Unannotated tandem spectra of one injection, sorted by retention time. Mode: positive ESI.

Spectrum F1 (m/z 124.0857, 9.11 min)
'83.0586' '6'
'97.0755' '3'
'124.0857' '100'

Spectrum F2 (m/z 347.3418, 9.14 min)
'94.0631' '3'
'109.0737' '3'
'123.0868' '2'
'135.0928' '8'
'136.0981' '2'
'137.1048' '38'
'147.0923' '3'
'149.1077' '11'
'150.1077' '3'
'151.0873' '2'
'151.9810' '3'
'161.0576' '4'
'163.1011' '3'
'177.1340' '4'
'195.0272' '3'
'203.0667' '4'
'209.1310' '2'
'261.1746' '2'
'263.1917' '2'
'332.3142' '3'
'345.1835' '4'
'345.3250' '8'
'347.3414' '100'

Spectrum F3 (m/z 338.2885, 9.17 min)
'82.0611' '11'
'85.0834' '6'
'92.0623' '8'
'93.0705' '8'
'114.0362' '6'
'116.0527' '5'
'123.1135' '7'
'125.0375' '6'
'126.0353' '29'
'127.0128' '8'
'127.0447' '13'
'128.0531' '9'
'140.0528' '9'
'141.0551' '9'
'142.0651' '13'
'153.0692' '8'
'197.0549' '5'
'227.1311' '5'
'252.1139' '7'
'304.2917' '6'
'336.1788' '13'
'338.2889' '100'

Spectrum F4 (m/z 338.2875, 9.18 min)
'114.0363' '7'
'125.1198' '5'
'126.0403' '8'
'127.0486' '7'
'128.0357' '7'
'140.0459' '7'
'216.1224' '7'
'295.0836' '8'
'321.3088' '9'
'338.2876' '100'

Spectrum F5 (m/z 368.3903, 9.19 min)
'80.0501' '9'
'88.0724' '7'
'91.0476' '9'
'102.0912' '9'
'156.0317' '7'
'157.1460' '6'
'233.2234' '9'
'253.1033' '5'
'264.2686' '5'
'278.9723' '7'
'325.2093' '7'
'341.3207' '6'
'366.3209' '22'
'366.3774' '7'
'368.3875' '100'

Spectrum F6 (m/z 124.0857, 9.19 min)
'80.0441' '4'
'95.0673' '4'
'109.0758' '4'
'124.0860' '100'

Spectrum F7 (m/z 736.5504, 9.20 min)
'99.0885' '5'
'157.0995' '5'
'175.1468' '6'
'250.1046' '5'
'275.2110' '7'
'279.2403' '6'
'287.1407' '6'
'287.2442' '6'
'293.2521' '5'
'305.2187' '6'
'358.2860' '7'
'367.3193' '5'
'382.1452' '5'
'383.2961' '5'
'416.2179' '5'
'436.2829' '5'
'436.3088' '6'
'454.2928' '6'
'459.2746' '5'
'647.3736' '5'
'708.9899' '7'
'732.5583' '7'
'733.5221' '13'
'733.5701' '5'
'734.5248' '9'
'734.5852' '5'
'734.6241' '6'
'736.5573' '100'

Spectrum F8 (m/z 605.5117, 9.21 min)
'120.0439' '1'
'145.0600' '1'
'156.1409' '1'
'191.1673' '1'
'209.1556' '1'
'219.2087' '1'
'236.2377' '4'
'250.2567' '1'
'252.2294' '1'
'268.2643' '1'
'290.1513' '1'
'292.2640' '1'
'301.2330' '1'
'321.2354' '3'
'322.2452' '1'
'323.2515' '3'
'324.2572' '1'
'348.2736' '1'
'383.3560' '1'
'532.4513' '1'
'557.4456' '1'
'590.5867' '2'
'602.4572' '1'
'602.5557' '1'
'602.6009' '1'
'602.7932' '1'
'603.5002' '29'
'605.5119' '100'

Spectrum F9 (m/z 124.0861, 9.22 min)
'83.0582' '11'
'124.0862' '100'

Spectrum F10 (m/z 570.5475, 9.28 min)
'81.0710' '4'
'83.0801' '2'
'109.1015' '3'
'137.1405' '2'
'254.2834' '4'
'266.2832' '10'
'267.2901' '3'
'268.2630' '3'
'284.2961' '40'
'285.2960' '8'
'286.2747' '9'
'302.3051' '11'
'326.3083' '3'
'534.5273' '16'
'535.5337' '10'
'552.5389' '100'
'553.5423' '40'
'554.5409' '9'
'570.5479' '63'

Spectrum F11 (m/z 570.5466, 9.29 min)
'81.0684' '4'
'95.0824' '6'
'97.1008' '2'
'254.2881' '6'
'266.2845' '15'
'267.2845' '5'
'268.2588' '5'
'284.2946' '26'
'285.3000' '4'
'286.2736' '6'
'302.3111' '5'
'534.5261' '15'
'535.5328' '5'
'552.5366' '100'
'553.5426' '36'
'554.5403' '5'
'570.5502' '60'

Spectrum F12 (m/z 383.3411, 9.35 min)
'158.0843' '8'
'171.0902' '17'
'172.0908' '9'
'185.1079' '3'
'186.1104' '9'
'211.1043' '4'
'269.2018' '3'
'383.3436' '100'

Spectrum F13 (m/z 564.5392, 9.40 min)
'81.0744' '7'
'95.0812' '9'
'121.1014' '14'
'165.0712' '7'
'181.1123' '8'
'190.1177' '7'
'228.1749' '10'
'236.1459' '9'
'254.2913' '6'
'262.2520' '7'
'264.2692' '16'
'266.2845' '19'
'276.1734' '8'
'280.2025' '8'
'280.2652' '7'
'282.2775' '50'
'284.2952' '31'
'285.3002' '8'
'300.3051' '6'
'302.3059' '8'
'528.5106' '17'
'544.4789' '10'
'546.5211' '100'
'547.5252' '39'
'548.5289' '13'
'561.2925' '7'
'562.5415' '11'
'564.5319' '27'

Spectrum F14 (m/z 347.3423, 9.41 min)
'95.0862' '1'
'109.0731' '3'
'121.0729' '7'
'122.0841' '4'
'123.0936' '1'
'124.0974' '1'
'124.1245' '2'
'135.0886' '2'
'135.1116' '1'
'136.1000' '6'
'137.1062' '24'
'138.1118' '3'
'140.0526' '2'
'151.1205' '2'
'154.0749' '2'
'163.1251' '5'
'164.1335' '1'
'177.1191' '1'
'193.1671' '2'
'203.1702' '1'
'233.2040' '1'
'249.1858' '1'
'275.2423' '1'
'303.2760' '1'
'304.2937' '1'
'332.3278' '2'
'345.3168' '1'
'347.3432' '100'

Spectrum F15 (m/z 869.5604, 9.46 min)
'337.1519' '9'
'389.1764' '11'
'402.1821' '9'
'431.1873' '25'
'432.1992' '13'
'432.2304' '10'
'433.2041' '8'
'433.2417' '19'
'434.2450' '10'
'446.2079' '18'
'447.2247' '17'
'459.2165' '14'
'460.2247' '35'
'461.2293' '14'
'473.2425' '10'
'489.2130' '8'
'493.2510' '14'
'505.2204' '21'
'506.2284' '11'
'517.2172' '12'
'533.2573' '91'
'534.2574' '14'
'592.2676' '59'
'593.2780' '100'
'593.3369' '8'
'594.2781' '50'
'595.2886' '19'
'869.5586' '91'

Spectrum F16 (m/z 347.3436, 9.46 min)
'109.0772' '2'
'121.0746' '2'
'122.0849' '1'
'123.0902' '1'
'135.0921' '6'
'136.0998' '6'
'137.1074' '3'
'138.1153' '1'
'149.1089' '2'
'150.1143' '2'
'151.1230' '35'
'152.1265' '5'
'163.1212' '3'
'164.1297' '3'
'165.1345' '1'
'177.1406' '3'
'233.2022' '1'
'305.2962' '1'
'331.3137' '1'
'332.3195' '4'
'333.3191' '1'
'347.3431' '100'

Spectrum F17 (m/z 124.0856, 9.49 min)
'81.0700' '12'
'82.0627' '11'
'83.0490' '12'
'124.0844' '100'

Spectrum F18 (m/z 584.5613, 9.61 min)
'81.0678' '2'
'83.0852' '4'
'95.0833' '9'
'151.1452' '2'
'268.2595' '4'
'268.2992' '8'
'280.3002' '14'
'281.3042' '4'
'286.2784' '3'
'298.2740' '3'
'298.3090' '29'
'299.3120' '5'
'316.3197' '7'
'340.3234' '2'
'530.5272' '3'
'548.5429' '19'
'549.5439' '4'
'550.5350' '2'
'566.5518' '100'
'567.5515' '23'
'568.5593' '6'
'569.4910' '2'
'584.5624' '60'

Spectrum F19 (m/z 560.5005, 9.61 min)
'81.0691' '4'
'92.0606' '4'
'95.0820' '3'
'97.0990' '5'
'100.0874' '3'
'124.0729' '2'
'136.1051' '3'
'155.0960' '4'
'164.0684' '2'
'176.0994' '4'
'236.2408' '3'
'252.2737' '7'
'264.2688' '14'
'282.2781' '9'
'282.3471' '2'
'298.2544' '2'
'302.2888' '2'
'306.1303' '3'
'321.2358' '2'
'411.3014' '3'
'487.4874' '2'
'499.3347' '2'
'528.5298' '5'
'546.5331' '6'
'557.4791' '4'
'558.4490' '4'
'558.5084' '4'
'560.5027' '100'

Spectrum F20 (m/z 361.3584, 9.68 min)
'122.0842' '6'
'126.1109' '2'
'135.0864' '9'
'136.0999' '14'
'138.1183' '3'
'139.9676' '2'
'148.1105' '2'
'149.1052' '3'
'150.1087' '3'
'151.0891' '2'
'151.1232' '12'
'163.1210' '2'
'164.1306' '6'
'165.1355' '4'
'177.1373' '2'
'178.1445' '3'
'191.1556' '3'
'196.0805' '3'
'231.0616' '3'
'261.2366' '2'
'346.3371' '4'
'361.3571' '100'

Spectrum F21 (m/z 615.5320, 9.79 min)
'81.0648' '7'
'95.0999' '6'
'149.0948' '5'
'149.1348' '4'
'175.1458' '8'
'188.1524' '7'
'190.1252' '6'
'197.1904' '6'
'219.2154' '5'
'223.0838' '6'
'226.2543' '21'
'231.2220' '5'
'255.2112' '5'
'283.0297' '7'
'301.0473' '4'
'309.1655' '5'
'345.9641' '5'
'346.1677' '5'
'348.3076' '8'
'355.0780' '6'
'410.2617' '5'
'458.3127' '5'
'567.5827' '5'
'580.5516' '5'
'612.5538' '21'
'613.5109' '9'
'613.5464' '14'
'615.5334' '100'

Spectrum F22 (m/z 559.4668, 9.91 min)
'103.0559' '5'
'109.1025' '6'
'119.0839' '7'
'121.0986' '4'
'165.0747' '5'
'165.0950' '14'
'191.0878' '3'
'205.1261' '4'
'219.1830' '3'
'227.1166' '4'
'262.1252' '3'
'262.2793' '4'
'264.8389' '4'
'278.3106' '4'
'298.2687' '4'
'319.3143' '3'
'388.3611' '3'
'429.3746' '4'
'430.4127' '6'
'443.3882' '3'
'485.4114' '4'
'540.4322' '4'
'544.4440' '3'
'544.5038' '4'
'546.5226' '3'
'556.4675' '3'
'557.6025' '3'
'559.4716' '100'

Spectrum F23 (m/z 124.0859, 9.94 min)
'83.0604' '8'
'84.0809' '3'
'98.0592' '3'
'124.0856' '100'

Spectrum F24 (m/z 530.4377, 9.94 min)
'105.0644' '5'
'111.0274' '5'
'113.0688' '4'
'117.0306' '4'
'117.0478' '7'
'122.0691' '6'
'123.1187' '5'
'125.0431' '11'
'127.0597' '11'
'137.0527' '6'
'139.1438' '4'
'143.0554' '4'
'155.0544' '12'
'161.1177' '5'
'169.0732' '6'
'244.2233' '6'
'259.1490' '4'
'307.2457' '4'
'316.3083' '4'
'332.3244' '5'
'413.3773' '4'
'414.4104' '6'
'483.3872' '4'
'495.3979' '9'
'511.3835' '4'
'514.4156' '10'
'528.4306' '11'
'530.4387' '100'

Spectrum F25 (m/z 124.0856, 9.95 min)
'82.0676' '2'
'83.0601' '3'
'84.0537' '6'
'124.0859' '100'

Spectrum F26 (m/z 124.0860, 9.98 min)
'82.0207' '1'
'83.0591' '10'
'84.0422' '3'
'124.0860' '100'

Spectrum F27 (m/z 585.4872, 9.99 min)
'99.0870' '2'
'121.0884' '3'
'152.0690' '2'
'153.0741' '2'
'178.0342' '3'
'193.0768' '2'
'211.0952' '3'
'221.1107' '2'
'261.1521' '2'
'264.2391' '3'
'278.1895' '2'
'302.2484' '2'
'303.2267' '5'
'314.9766' '2'
'317.2707' '2'
'416.1891' '3'
'432.3642' '2'
'436.0854' '2'
'475.3331' '2'
'491.3443' '2'
'516.4811' '3'
'543.5645' '3'
'553.3840' '2'
'582.5029' '3'
'582.5578' '2'
'583.4229' '2'
'583.4842' '2'
'585.4869' '100'

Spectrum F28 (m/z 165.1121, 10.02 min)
'83.0592' '16'
'83.0690' '9'
'108.0781' '7'
'123.9404' '5'
'124.0924' '24'
'126.0664' '8'
'148.0872' '42'
'149.0633' '4'
'149.0927' '6'
'165.1140' '100'

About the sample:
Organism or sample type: Homo sapiens
MS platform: maXis
Extract: methanol-water (1:1)
Clinical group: healthy
Material: feces
Method: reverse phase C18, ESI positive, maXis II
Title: twin study
Accession: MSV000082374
